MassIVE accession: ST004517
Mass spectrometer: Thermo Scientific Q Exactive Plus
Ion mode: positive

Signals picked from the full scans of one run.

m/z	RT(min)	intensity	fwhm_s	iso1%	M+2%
261.1446	3.92	5.1e5	6	12	-
279.1340	3.94	3.8e6	7	16	1
526.2434	3.98	6.6e5	7	51	-
89.0598	3.99	1.9e6	3	-	-
88.0758	4.03	2.6e6	7	-	-
113.9638	4.03	1.1e6	35	-	-
89.0598	4.03	2.0e6	9	-	-
247.1290	4.03	1.2e6	5	10	-
231.1705	4.06	1.1e6	4	10	-
211.1078	4.08	6.0e5	65	-	-
255.1340	4.09	8.1e5	4	13	-
237.1234	4.09	5.2e5	4	-	-
224.1494	4.10	4.8e5	5	9	-
114.0935	4.13	5.7e5	3	-	-
190.1075	4.21	6.4e5	6	8	-
89.0598	4.26	1.8e6	7	-	-
235.1178	4.33	2.2e6	5	10	-
270.1548	4.33	1.9e6	7	9	2
118.0862	4.34	2.4e6	4	-	-
89.0598	4.36	2.0e6	6	-	-
231.1705	4.41	3.0e6	5	12	-
247.1290	4.41	6.2e5	4	10	-
474.1729	4.42	1.3e6	4	22	-
267.1703	4.44	2.3e6	3	15	-
229.1187	4.47	6.1e5	4	15	-
261.1445	4.48	1.2e6	3	11	-
261.1310	4.48	6.8e5	4	11	-
133.0859	4.48	4.4e5	6	-	-
348.1765	4.49	9.3e5	5	12	-
223.1079	4.49	8.6e5	4	12	-
206.0449	4.50	4.3e5	4	-	-
88.0758	4.53	2.9e6	18	-	-
118.0862	4.53	2.7e6	17	-	-
409.1868	4.53	2.6e6	4	23	-
89.0598	4.53	2.3e6	20	-	-
146.0600	4.53	1.4e6	4	9	-
159.0917	4.53	1.2e6	5	-	-
118.0651	4.53	7.7e5	5	8	-
132.0808	4.53	6.9e5	5	-	-
144.0808	4.53	6.6e5	5	-	-
130.0650	4.53	6.5e5	6	-	-
227.0792	4.53	4.6e5	5	-	-
270.1547	4.54	3.7e6	4	10	-
275.1100	4.54	8.2e5	4	11	-
332.1814	4.55	4.6e5	4	-	-
116.0706	4.57	9.8e5	26	6	-
237.1235	4.60	5.2e5	4	13	-
113.9639	4.62	1.0e6	16	-	-
316.1968	4.63	1.0e6	10	14	-
312.1654	4.63	5.7e5	4	11	-
209.1385	4.64	2.7e6	7	9	-
254.1963	4.64	1.8e6	8	11	-
162.0551	4.64	6.6e5	5	-	-
139.1231	4.66	2.2e6	4	7	-
122.0965	4.66	2.0e6	4	7	-
183.1130	4.66	1.7e6	4	8	-
281.1135	4.68	1.6e6	4	13	-
255.0978	4.68	6.1e5	4	-	-
326.0378	4.69	1.5e6	4	11	8
261.1448	4.71	1.3e6	4	12	-
187.1443	4.74	5.7e5	4	11	-
295.1292	4.75	5.4e5	5	16	-
249.1236	4.78	9.1e5	5	15	-
89.0598	4.79	1.7e6	8	-	-
225.1194	4.80	4.6e5	3	23	-
231.1705	4.82	1.7e6	5	10	-
134.0448	4.83	1.2e6	4	-	-
381.8561	4.83	4.8e5	3	58	-
118.0863	4.86	2.5e6	105	-	-
268.1756	4.86	1.1e6	5	13	-
240.1443	4.86	7.5e5	5	9	-
190.0500	4.88	1.2e6	4	11	-
165.0548	4.91	8.1e5	4	8	-
183.0654	4.91	4.5e5	4	11	-
201.1598	4.92	1.6e6	5	9	-
209.1538	4.92	9.5e5	4	12	-
279.1440	4.95	1.2e6	3	12	-
89.0598	5.00	2.1e6	9	-	-
337.1031	5.02	6.3e5	4	18	-
305.1572	5.04	6.7e5	4	14	-
223.1179	5.05	1.3e6	5	8	-
88.0758	5.06	3.1e6	27	-	-
407.2388	5.06	1.5e6	17	20	4
113.9639	5.06	8.7e5	7	-	-
247.0815	5.06	6.9e5	4	11	-
852.2982	5.06	6.6e5	4	34	-
225.0759	5.09	4.8e5	4	-	-
197.1285	5.09	4.7e5	4	-	-
207.0654	5.09	4.6e5	4	-	-
89.0598	5.10	2.3e6	11	-	-
144.0809	5.12	1.2e6	4	9	-
297.1544	5.14	2.6e6	3	14	-
360.2228	5.14	1.1e6	9	14	-
265.1548	5.14	8.0e5	8	15	-
286.1398	5.15	6.1e5	4	11	-
295.1289	5.16	8.9e5	4	15	-
282.1548	5.17	1.1e6	3	-	-
254.1235	5.17	7.1e5	3	-	-
337.1030	5.22	1.0e6	4	14	-
241.6580	5.23	4.6e5	5	23	-
328.1603	5.24	5.3e5	3	-	-
356.1915	5.24	5.3e5	3	-	-
253.1647	5.25	3.5e6	6	11	1
298.2226	5.25	1.9e6	6	14	-
270.1912	5.25	1.7e6	5	11	-
247.1079	5.27	7.3e5	6	16	-
245.1860	5.30	1.2e6	4	12	-
88.0758	5.33	3.0e6	8	-	-
113.9639	5.33	9.0e5	9	-	-
162.0551	5.34	1.8e6	4	9	-
269.1133	5.34	1.3e6	3	13	-
312.1792	5.34	5.5e5	3	28	-
218.1025	5.36	4.3e5	5	-	-
569.2916	5.37	3.9e6	7	27	6
295.1654	5.42	1.4e6	4	17	-
221.1651	5.42	1.3e6	4	12	-
217.0974	5.43	7.7e5	4	-	-
323.1701	5.44	7.3e5	3	16	-
264.0538	5.47	9.6e5	4	10	-
223.1542	5.47	5.6e5	13	10	-
349.1833	5.50	1.3e6	3	16	-
107.0492	5.50	5.1e5	4	-	-
328.6555	5.51	6.8e5	3	30	-
254.1024	5.51	5.1e5	3	-	-
88.0758	5.53	3.2e6	20	-	-
404.2491	5.53	1.2e6	9	18	-
263.1392	5.54	3.9e6	32	-	-
113.9638	5.54	9.5e5	22	-	-
284.1706	5.55	2.9e6	4	12	-
312.2018	5.55	1.7e6	5	13	-
267.1440	5.55	9.4e5	5	10	-
239.1491	5.55	5.9e5	10	9	-
307.1528	5.56	8.5e5	4	34	-
315.1502	5.56	6.9e5	4	33	-
265.1549	5.56	5.4e5	4	18	-
386.2385	5.59	3.6e6	3	18	-
245.1862	5.59	2.2e6	4	12	-
341.1808	5.59	1.8e6	3	13	-
264.1425	5.59	5.8e5	30	-	-
315.2077	5.59	4.6e5	5	24	-
318.2024	5.61	6.6e5	4	16	-
265.1186	5.65	7.2e5	4	12	-
225.1236	5.65	4.6e5	3	-	-
88.0759	5.70	2.9e6	4	-	-
158.0967	5.70	1.0e6	5	10	-
393.1518	5.70	6.3e5	4	20	-
214.0863	5.70	6.1e5	4	15	-
238.2016	5.70	6.1e5	4	-	-
343.1509	5.70	5.9e5	3	30	-
318.1915	5.71	4.5e5	4	-	-
314.2175	5.72	3.3e6	6	13	2
297.1911	5.72	1.5e6	6	14	-
336.1555	5.72	5.9e5	3	31	-
302.2077	5.72	4.7e5	7	14	-
342.2489	5.74	9.8e5	7	14	-
209.1538	5.74	6.0e5	4	13	-
306.1372	5.75	4.5e5	4	12	-
177.0549	5.78	5.0e5	4	10	-
298.1498	5.84	9.5e5	3	11	-
367.1965	5.84	7.3e5	4	18	-
88.0758	5.85	3.1e6	11	-	-
89.0597	5.85	1.6e6	4	-	-
193.1435	5.85	1.0e6	5	9	-
448.2753	5.87	9.8e5	9	19	-
393.2093	5.87	7.1e5	3	22	-
113.9638	5.89	9.7e5	14	-	-
89.0598	5.90	1.5e6	9	-	-
377.1456	5.92	2.4e6	3	16	2
238.2015	5.92	7.3e5	4	-	-
88.0758	5.93	2.9e6	3	-	-
416.2128	5.96	5.5e5	16	18	-
303.1916	5.96	5.9e5	4	13	-
430.2648	5.98	1.9e6	4	19	-
385.2069	5.98	1.2e6	4	19	-
269.1749	6.00	2.4e6	4	15	-
88.0758	6.02	3.0e6	8	-	-
245.1863	6.02	2.4e6	4	12	-
463.1235	6.03	2.1e6	17	24	5
289.1186	6.05	6.5e5	4	17	-
356.2281	6.07	1.1e6	5	16	-
314.2176	6.07	5.5e5	4	14	-
311.1703	6.08	8.2e5	4	13	-
267.1805	6.08	6.0e5	11	13	-
296.1707	6.09	6.4e5	4	11	-
280.1217	6.10	5.0e5	4	-	-
204.1145	6.10	4.6e5	4	18	-
358.2437	6.11	3.4e6	6	16	2
113.9639	6.11	1.0e6	11	-	-
341.2173	6.11	7.3e5	4	15	-
243.1342	6.11	5.1e5	4	-	-
298.1863	6.13	6.1e5	4	15	12
386.2750	6.13	5.6e5	5	-	-
123.0441	6.13	5.2e5	9	7	-
492.3015	6.17	9.5e5	8	24	6
230.1026	6.18	2.7e6	4	10	-
411.2225	6.18	6.2e5	3	20	-
437.2357	6.19	8.4e5	3	22	-
302.1502	6.21	2.8e6	10	18	2
279.1705	6.21	7.7e5	4	14	-
88.0758	6.23	3.2e6	7	-	-
